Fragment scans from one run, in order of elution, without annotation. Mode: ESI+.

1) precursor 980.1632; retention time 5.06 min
136.070 = 52
167.140 = 47
412.288 = 48
488.304 = 61
532.198 = 49
752.422 = 49
852.690 = 51
948.426 = 78
967.153 = 50
968.403 = 57
972.142 = 52
972.425 = 54
972.894 = 70
973.129 = 100
973.394 = 86
973.700 = 59
973.886 = 58
975.888 = 52

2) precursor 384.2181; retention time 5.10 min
189.079 = 16
196.951 = 9
203.110 = 12
204.104 = 10
217.073 = 100
218.078 = 26
219.085 = 12
231.087 = 18
242.082 = 12
282.129 = 12
283.108 = 11
284.136 = 19
324.195 = 26
352.193 = 45
353.198 = 19
355.206 = 12
366.206 = 11
384.216 = 24

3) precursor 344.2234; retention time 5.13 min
46.926 = 84
104.061 = 98
109.099 = 88
131.072 = 81
149.104 = 88
152.064 = 84
159.069 = 100
167.083 = 77
169.091 = 79
197.087 = 93
198.137 = 79
199.149 = 82
209.110 = 89
221.089 = 81
248.066 = 82
274.919 = 81
277.145 = 96
284.170 = 84

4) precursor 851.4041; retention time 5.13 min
168.085 = 10
259.101 = 12
274.144 = 12
339.105 = 11
385.199 = 10
401.202 = 12
421.166 = 9
436.194 = 10
437.118 = 10
437.191 = 100
438.197 = 17
439.199 = 11
443.189 = 10
475.251 = 10
488.287 = 16
490.285 = 10
511.285 = 11
523.277 = 11

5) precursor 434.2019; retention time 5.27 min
119.085 = 52
135.114 = 21
172.122 = 16
265.128 = 24
267.055 = 17
268.053 = 17
279.989 = 17
306.113 = 24
318.116 = 25
334.108 = 32
374.182 = 63
400.248 = 34
401.257 = 19
402.175 = 100
402.257 = 23
403.176 = 27
403.208 = 17
432.270 = 28

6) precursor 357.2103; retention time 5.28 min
145.102 = 26
159.070 = 34
162.089 = 35
193.110 = 41
226.146 = 26
235.261 = 28
236.108 = 24
240.143 = 24
242.124 = 25
256.130 = 84
257.141 = 63
296.198 = 35
312.913 = 25
327.677 = 24
328.225 = 100
341.202 = 26
355.174 = 36
355.214 = 25

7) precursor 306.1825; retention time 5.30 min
181.064 = 68
185.066 = 66
197.088 = 92
209.111 = 89
215.897 = 73
219.084 = 62
225.091 = 59
235.178 = 70
242.102 = 75
245.003 = 65
262.116 = 62
275.098 = 61
285.040 = 59
295.135 = 100
300.111 = 63
304.131 = 65
304.265 = 61
304.303 = 70

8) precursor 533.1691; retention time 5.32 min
130.049 = 89
237.120 = 63
278.151 = 56
304.033 = 60
326.171 = 79
339.132 = 63
340.129 = 77
341.053 = 60
372.090 = 78
374.094 = 100
379.217 = 58
391.209 = 75
404.123 = 82
406.118 = 62
407.189 = 100
433.089 = 66
501.145 = 60
502.096 = 58

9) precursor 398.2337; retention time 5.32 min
158.054 = 34
187.102 = 21
209.094 = 21
217.030 = 23
231.089 = 100
246.079 = 21
247.078 = 22
263.073 = 23
263.115 = 25
272.090 = 33
296.128 = 21
314.144 = 41
320.200 = 36
338.211 = 61
366.205 = 81
382.079 = 26
382.199 = 76
398.235 = 60

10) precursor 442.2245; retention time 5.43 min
158.061 = 9
159.067 = 12
266.191 = 13
267.191 = 8
272.089 = 8
288.092 = 8
289.094 = 66
290.101 = 20
312.195 = 14
321.085 = 16
326.212 = 8
355.141 = 13
356.152 = 10
396.216 = 15
397.219 = 9
424.211 = 72
425.211 = 18
442.224 = 100

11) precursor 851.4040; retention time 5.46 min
257.046 = 8
267.049 = 7
332.148 = 11
350.049 = 7
385.163 = 10
385.202 = 7
387.326 = 7
402.169 = 10
402.215 = 7
437.191 = 100
438.195 = 46
439.190 = 8
440.209 = 8
442.218 = 8
591.190 = 7
645.243 = 8
762.194 = 8
812.389 = 9

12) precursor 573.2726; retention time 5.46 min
136.074 = 100
147.117 = 51
235.966 = 52
250.174 = 49
264.104 = 49
265.111 = 57
266.325 = 52
287.924 = 64
301.222 = 58
306.165 = 48
332.315 = 51
349.232 = 81
362.181 = 49
428.831 = 53
449.214 = 52
462.327 = 49
479.164 = 57
571.167 = 50

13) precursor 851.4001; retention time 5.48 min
121.098 = 7
331.223 = 6
363.871 = 6
385.135 = 6
389.188 = 5
425.145 = 6
437.191 = 100
438.194 = 40
439.297 = 11
440.185 = 6
454.150 = 6
456.235 = 6
493.733 = 5
509.285 = 6
659.614 = 6
677.943 = 5
682.916 = 6
835.491 = 6

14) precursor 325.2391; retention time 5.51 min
93.072 = 41
121.039 = 39
131.079 = 38
139.108 = 43
149.097 = 38
159.006 = 40
160.007 = 43
173.084 = 100
174.085 = 41
184.103 = 39
193.087 = 63
202.089 = 37
205.082 = 43
209.127 = 39
210.037 = 44
210.136 = 40
249.038 = 39
296.151 = 42

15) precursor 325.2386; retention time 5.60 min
48.069 = 55
101.910 = 52
109.068 = 49
109.104 = 100
116.051 = 53
121.102 = 64
131.085 = 53
135.055 = 49
137.100 = 64
143.069 = 56
145.098 = 86
147.118 = 58
149.136 = 57
176.072 = 100
182.989 = 51
185.121 = 57
212.110 = 84
217.993 = 57

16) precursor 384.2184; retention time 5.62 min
217.073 = 100
218.078 = 13
231.089 = 72
232.095 = 21
242.081 = 10
249.063 = 7
256.128 = 7
284.130 = 14
285.129 = 6
297.133 = 8
324.195 = 10
326.215 = 7
338.208 = 12
352.191 = 29
353.194 = 7
354.206 = 8
366.204 = 18
384.216 = 71

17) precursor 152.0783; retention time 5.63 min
87.026 = 86
95.991 = 49
96.027 = 54
105.031 = 100
107.073 = 48
108.054 = 31
110.008 = 32
113.967 = 37
114.037 = 57
116.930 = 37
116.970 = 41
124.006 = 39
124.050 = 45
128.021 = 36
128.982 = 38
134.942 = 77
137.002 = 45
144.987 = 43

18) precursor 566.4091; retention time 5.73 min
114.131 = 14
138.094 = 14
215.028 = 17
236.150 = 67
252.154 = 14
280.131 = 14
331.266 = 26
337.177 = 32
339.129 = 15
358.677 = 14
375.038 = 14
396.981 = 14
442.518 = 17
455.236 = 20
479.333 = 21
509.281 = 20
564.393 = 19
566.403 = 100

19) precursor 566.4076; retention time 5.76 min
102.883 = 11
127.904 = 12
144.111 = 12
158.117 = 11
173.089 = 12
186.081 = 14
217.041 = 12
236.091 = 12
236.147 = 62
247.170 = 11
306.993 = 13
324.180 = 12
325.974 = 11
371.907 = 11
507.337 = 17
548.396 = 17
563.387 = 13
566.406 = 100

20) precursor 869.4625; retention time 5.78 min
62.067 = 7
251.176 = 7
417.225 = 8
437.190 = 14
437.228 = 8
438.226 = 9
453.165 = 100
454.167 = 36
455.167 = 15
455.252 = 82
456.259 = 22
477.243 = 8
483.229 = 7
506.266 = 7
509.264 = 16
510.264 = 11
525.241 = 7
696.740 = 7

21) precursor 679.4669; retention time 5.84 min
115.073 = 18
261.214 = 26
280.169 = 16
295.183 = 16
307.190 = 15
337.176 = 60
338.179 = 25
339.198 = 26
365.214 = 18
367.188 = 59
424.433 = 15
434.862 = 18
437.192 = 58
438.190 = 32
446.259 = 15
521.840 = 17
637.235 = 20
679.458 = 100

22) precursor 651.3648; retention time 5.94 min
60.925 = 8
121.096 = 8
163.052 = 7
189.078 = 8
217.192 = 9
309.239 = 11
318.216 = 8
337.176 = 100
337.334 = 8
338.180 = 19
339.191 = 11
385.203 = 9
405.198 = 7
437.192 = 21
439.188 = 10
487.285 = 8
648.229 = 10
649.341 = 92

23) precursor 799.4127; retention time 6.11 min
135.087 = 5
185.044 = 6
369.205 = 4
370.222 = 7
383.219 = 5
384.217 = 30
385.216 = 13
387.252 = 7
390.106 = 5
399.210 = 8
420.154 = 4
420.230 = 5
437.193 = 100
438.195 = 29
439.203 = 12
453.177 = 10
454.211 = 4
796.542 = 5

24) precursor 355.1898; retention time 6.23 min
91.052 = 43
119.084 = 44
131.086 = 58
138.134 = 42
147.014 = 41
159.065 = 39
172.080 = 40
181.095 = 41
184.074 = 72
197.152 = 46
208.123 = 56
217.068 = 42
225.117 = 51
233.198 = 43
272.072 = 50
326.211 = 100
353.247 = 39
353.285 = 41

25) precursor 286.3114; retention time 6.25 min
95.086 = 61
104.066 = 64
107.088 = 82
128.060 = 71
130.073 = 74
133.107 = 75
135.078 = 100
136.930 = 96
138.108 = 67
155.009 = 64
156.983 = 67
172.954 = 68
180.149 = 65
186.099 = 71
208.087 = 62
229.017 = 65
247.988 = 62
261.224 = 68

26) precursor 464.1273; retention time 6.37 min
189.079 = 24
216.060 = 23
266.110 = 31
282.113 = 22
294.984 = 96
295.989 = 64
296.122 = 24
296.983 = 100
297.983 = 20
323.192 = 25
362.027 = 24
402.106 = 22
430.100 = 42
431.102 = 36
432.101 = 47
434.115 = 21
462.129 = 51
464.125 = 55

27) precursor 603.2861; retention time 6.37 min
101.062 = 17
149.099 = 27
161.132 = 21
267.210 = 25
285.223 = 26
287.235 = 25
289.153 = 78
300.835 = 17
337.177 = 100
338.179 = 22
338.670 = 17
340.198 = 26
348.182 = 16
367.194 = 17
369.199 = 35
377.267 = 18
537.314 = 20
601.258 = 17

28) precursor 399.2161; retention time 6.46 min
133.104 = 12
198.128 = 12
203.092 = 18
226.167 = 15
231.088 = 100
232.099 = 23
241.124 = 12
257.102 = 12
268.134 = 12
298.145 = 19
300.128 = 15
306.363 = 14
314.137 = 13
329.101 = 16
367.187 = 30
368.195 = 17
368.226 = 14
399.219 = 30

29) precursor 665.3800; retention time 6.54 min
289.154 = 10
307.161 = 4
317.205 = 4
321.240 = 4
337.176 = 15
339.193 = 5
353.161 = 5
367.188 = 16
368.193 = 4
369.205 = 6
383.221 = 10
397.204 = 10
398.205 = 5
399.215 = 100
400.217 = 29
401.226 = 11
402.233 = 9
595.258 = 4

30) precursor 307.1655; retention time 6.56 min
95.086 = 98
96.044 = 48
107.978 = 58
109.110 = 55
112.995 = 100
119.085 = 58
121.013 = 56
121.100 = 89
124.007 = 49
124.997 = 51
135.925 = 51
162.950 = 84
176.981 = 64
184.079 = 73
197.918 = 51
239.058 = 56
295.202 = 80
305.187 = 67

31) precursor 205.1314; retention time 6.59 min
104.958 = 60
104.997 = 53
105.071 = 73
120.956 = 43
123.093 = 43
128.060 = 46
152.064 = 39
160.991 = 60
161.993 = 48
165.074 = 58
173.821 = 36
179.006 = 37
180.981 = 48
189.114 = 100
194.023 = 37
194.975 = 35
197.014 = 40
199.034 = 36

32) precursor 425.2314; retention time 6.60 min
154.081 = 57
161.099 = 65
167.087 = 56
195.111 = 58
198.086 = 56
217.038 = 62
239.011 = 55
239.172 = 58
242.281 = 86
260.124 = 79
269.095 = 56
299.107 = 64
304.220 = 55
324.169 = 57
337.198 = 82
365.206 = 100
394.239 = 96
395.310 = 74

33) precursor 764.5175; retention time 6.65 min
196.133 = 100
197.136 = 15
337.176 = 19
340.210 = 14
347.242 = 7
369.198 = 7
383.187 = 8
415.207 = 22
417.217 = 8
447.232 = 20
448.243 = 11
449.294 = 7
451.236 = 14
453.251 = 8
665.440 = 13
666.456 = 7
762.492 = 8
764.513 = 54

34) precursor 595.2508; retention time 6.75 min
104.109 = 30
146.978 = 9
184.073 = 98
185.076 = 10
264.970 = 11
274.811 = 9
282.981 = 22
300.994 = 9
357.014 = 10
360.271 = 9
369.199 = 13
449.228 = 9
520.177 = 9
533.267 = 33
534.268 = 10
536.233 = 13
540.190 = 9
595.249 = 100

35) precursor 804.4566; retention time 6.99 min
173.108 = 14
183.207 = 19
232.157 = 14
353.207 = 14
397.196 = 29
398.215 = 13
414.169 = 15
415.197 = 20
419.178 = 23
427.243 = 15
429.208 = 18
434.288 = 13
536.379 = 13
756.501 = 13
801.454 = 13
801.514 = 14
802.475 = 33
804.448 = 100

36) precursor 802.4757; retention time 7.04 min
270.319 = 13
281.189 = 15
286.218 = 13
295.173 = 15
306.176 = 15
339.194 = 14
352.949 = 16
359.659 = 14
398.895 = 14
425.230 = 64
437.252 = 16
440.217 = 17
443.278 = 14
491.133 = 20
557.320 = 16
629.392 = 16
800.515 = 31
802.477 = 100

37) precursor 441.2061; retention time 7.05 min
150.037 = 64
154.069 = 68
169.065 = 62
194.140 = 73
199.135 = 66
217.135 = 72
230.939 = 70
248.126 = 64
249.262 = 64
256.896 = 70
262.148 = 70
268.003 = 73
272.151 = 100
279.177 = 76
361.181 = 99
378.737 = 74
417.030 = 64
435.214 = 64

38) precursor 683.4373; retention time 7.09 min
156.039 = 9
270.338 = 11
277.150 = 16
294.175 = 9
302.958 = 9
323.145 = 9
353.689 = 9
367.183 = 27
370.213 = 12
371.218 = 10
381.209 = 9
413.234 = 10
463.196 = 10
491.246 = 9
539.343 = 9
610.484 = 10
620.002 = 10
683.435 = 100

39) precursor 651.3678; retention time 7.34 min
277.156 = 100
278.159 = 14
279.162 = 4
295.165 = 4
337.174 = 22

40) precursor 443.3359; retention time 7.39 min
119.084 = 14
123.119 = 12
137.136 = 16
177.089 = 13
219.139 = 13
223.090 = 12
257.233 = 14
270.144 = 15
281.825 = 13
287.096 = 12
293.178 = 15
305.105 = 13
312.137 = 12
352.188 = 14
359.272 = 13
388.273 = 13
441.321 = 14
443.329 = 100

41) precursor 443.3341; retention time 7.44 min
89.018 = 10
109.066 = 12
111.123 = 10
136.920 = 10
151.016 = 13
153.063 = 12
164.922 = 10
173.127 = 10
177.173 = 11
181.024 = 10
191.063 = 12
197.135 = 10
207.121 = 10
219.017 = 10
231.085 = 10
359.297 = 15
422.193 = 12
443.335 = 100

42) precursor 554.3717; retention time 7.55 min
164.110 = 27
168.884 = 25
184.071 = 24
186.121 = 28
244.163 = 27
249.809 = 32
281.206 = 26
303.122 = 24
374.901 = 25
401.126 = 24
442.064 = 27
443.228 = 26
495.239 = 27
537.741 = 24
544.784 = 24
552.352 = 28
552.425 = 100
554.369 = 79

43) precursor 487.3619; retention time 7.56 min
109.103 = 18
110.106 = 17
148.008 = 18
149.056 = 17
226.218 = 15
228.969 = 19
246.017 = 23
279.217 = 21
341.179 = 16
367.149 = 28
367.194 = 20
376.250 = 23
405.760 = 20
417.214 = 16
457.240 = 17
468.218 = 16
485.766 = 16
487.361 = 100

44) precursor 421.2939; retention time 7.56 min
98.986 = 26
105.038 = 25
109.099 = 24
127.033 = 30
137.135 = 28
189.079 = 24
208.126 = 24
209.118 = 29
250.141 = 100
251.142 = 26
271.177 = 25
294.143 = 27
317.202 = 24
361.371 = 29
362.242 = 25
403.275 = 27
419.219 = 41
419.274 = 30

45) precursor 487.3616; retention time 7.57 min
104.106 = 20
135.116 = 18
159.122 = 22
176.992 = 17
219.181 = 22
266.146 = 17
345.224 = 21
365.176 = 18
365.353 = 18
376.154 = 19
382.227 = 19
383.146 = 23
383.270 = 18
418.210 = 23
428.868 = 18
452.185 = 17
485.093 = 19
487.354 = 100

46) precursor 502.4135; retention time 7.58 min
103.036 = 33
113.003 = 36
117.054 = 41
124.044 = 34
137.097 = 34
177.119 = 31
179.079 = 41
212.114 = 31
236.150 = 100
237.153 = 55
263.118 = 44
281.165 = 31
320.656 = 34
446.300 = 38
455.964 = 32
456.878 = 34
458.181 = 36
485.384 = 34

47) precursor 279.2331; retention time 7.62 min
95.085 = 86
99.931 = 42
109.099 = 100
117.069 = 42
123.077 = 39
136.927 = 40
141.092 = 41
150.027 = 42
150.088 = 43
155.084 = 40
167.104 = 37
169.052 = 37
172.083 = 42
205.100 = 41
207.126 = 36
232.054 = 42
257.161 = 51
263.128 = 38

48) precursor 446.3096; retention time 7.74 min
125.028 = 9
194.113 = 9
235.128 = 8
237.150 = 8
255.932 = 8
263.127 = 9
274.179 = 9
279.195 = 8
283.705 = 8
391.196 = 8
407.981 = 8
430.797 = 10
431.298 = 17
437.309 = 15
437.806 = 9
438.306 = 14
444.306 = 12
446.307 = 100

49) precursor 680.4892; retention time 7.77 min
171.110 = 11
184.072 = 100
185.078 = 12
186.082 = 11
198.153 = 11
222.120 = 11
284.126 = 11
342.857 = 11
359.031 = 11
374.303 = 17
381.160 = 11
425.255 = 12
433.297 = 11
443.377 = 12
625.514 = 11
646.450 = 12
651.386 = 11
678.441 = 11

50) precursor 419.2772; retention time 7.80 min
88.063 = 43
115.075 = 40
136.943 = 43
149.062 = 50
153.052 = 42
171.118 = 39
229.157 = 53
242.228 = 39
247.163 = 44
279.265 = 66
293.134 = 39
309.849 = 51
333.302 = 50
364.171 = 43
377.172 = 40
417.291 = 42
417.308 = 47
419.275 = 100

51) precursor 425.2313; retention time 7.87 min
109.102 = 50
133.097 = 100
147.115 = 69
159.064 = 44
159.120 = 43
185.140 = 45
191.175 = 42
203.058 = 45
205.084 = 44
221.080 = 46
221.192 = 45
226.883 = 50
236.168 = 44
298.217 = 44
315.693 = 57
370.718 = 49
377.235 = 45
417.383 = 57

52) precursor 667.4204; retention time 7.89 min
121.096 = 25
147.120 = 25
205.108 = 25
221.116 = 28
257.055 = 27
277.128 = 25
292.174 = 30
311.144 = 29
319.143 = 25
335.118 = 26
344.079 = 31
374.287 = 24
374.314 = 27
375.174 = 29
494.764 = 25
574.754 = 27
610.450 = 26
667.418 = 100

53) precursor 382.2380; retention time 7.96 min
107.084 = 22
136.904 = 23
140.996 = 22
177.125 = 22
190.997 = 21
211.084 = 23
219.182 = 22
316.180 = 23
322.219 = 26
336.217 = 42
343.220 = 21
343.257 = 22
350.210 = 100
350.710 = 78
364.324 = 23
366.242 = 30
366.725 = 23
379.320 = 29

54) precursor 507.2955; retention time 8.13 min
145.100 = 22
151.079 = 31
171.064 = 21
179.073 = 45
183.121 = 22
191.076 = 21
197.081 = 36
234.858 = 20
236.147 = 25
239.092 = 27
282.318 = 36
293.132 = 22
359.229 = 24
388.251 = 21
429.281 = 22
445.311 = 30
504.336 = 24
505.337 = 100

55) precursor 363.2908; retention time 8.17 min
61.015 = 48
105.069 = 44
109.066 = 39
119.094 = 40
123.081 = 79
137.106 = 36
146.108 = 38
173.137 = 37
179.055 = 46
179.141 = 100
180.147 = 70
204.160 = 44
221.113 = 37
233.204 = 38
303.156 = 37
307.088 = 41
319.197 = 75
337.211 = 37

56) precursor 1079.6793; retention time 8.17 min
226.113 = 11
394.156 = 9
407.236 = 8
417.246 = 8
418.292 = 17
421.171 = 8
421.255 = 100
421.307 = 14
422.260 = 30
423.269 = 9
423.313 = 9
424.276 = 8
424.674 = 9
461.182 = 10
606.792 = 8
681.421 = 10
683.407 = 10
967.667 = 10

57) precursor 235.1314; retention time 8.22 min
91.052 = 35
98.921 = 16
107.049 = 48
115.879 = 40
119.085 = 46
129.067 = 44
138.087 = 49
144.951 = 32
155.034 = 44
158.935 = 39
164.988 = 100
181.049 = 35
182.991 = 35
197.060 = 36
198.076 = 35
207.084 = 52
209.871 = 35
217.162 = 41

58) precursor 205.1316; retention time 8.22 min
111.084 = 34
115.969 = 100
122.095 = 36
160.986 = 30
164.051 = 42
166.082 = 33
188.128 = 21

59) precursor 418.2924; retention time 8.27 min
125.897 = 40
153.050 = 66
161.097 = 38
171.067 = 100
189.092 = 37
206.154 = 39
257.066 = 37
265.107 = 47
278.113 = 43
306.864 = 44
312.293 = 51
355.154 = 41
359.205 = 37
361.256 = 38
370.224 = 48
409.254 = 39
416.279 = 52
418.288 = 86

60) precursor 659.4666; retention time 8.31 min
172.109 = 36
175.134 = 69
186.123 = 100
197.079 = 37
206.136 = 58
215.142 = 38
233.181 = 40
277.181 = 65
291.137 = 36
302.206 = 46
383.285 = 37
411.217 = 35
434.193 = 35
501.218 = 37
656.451 = 43
656.509 = 91
657.356 = 56
657.509 = 59

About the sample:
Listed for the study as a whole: Acropora, Porites
MS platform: maXis
Study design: Coral holobionts on remote reef islands were sampled along transects across the interface with competing algae or other corals. Samples A to E run from coral, through the interaction zone, into the competitor. The study tests how self versus non-self interactions change the coral metabolome.
Preparation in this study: Tissue discs extracted in 70% methanol/30% water; Bruker maXis qTOF, water-acetonitrile gradient with 0.1% formic acid, 0.5 ml/min, positive mode data-dependent MS/MS.
Sample: method: maXis qTOF positive mode; setting: Starbuck island; transect sample: D; extract: 70% methanol; material: coral or algae tissue disc
Data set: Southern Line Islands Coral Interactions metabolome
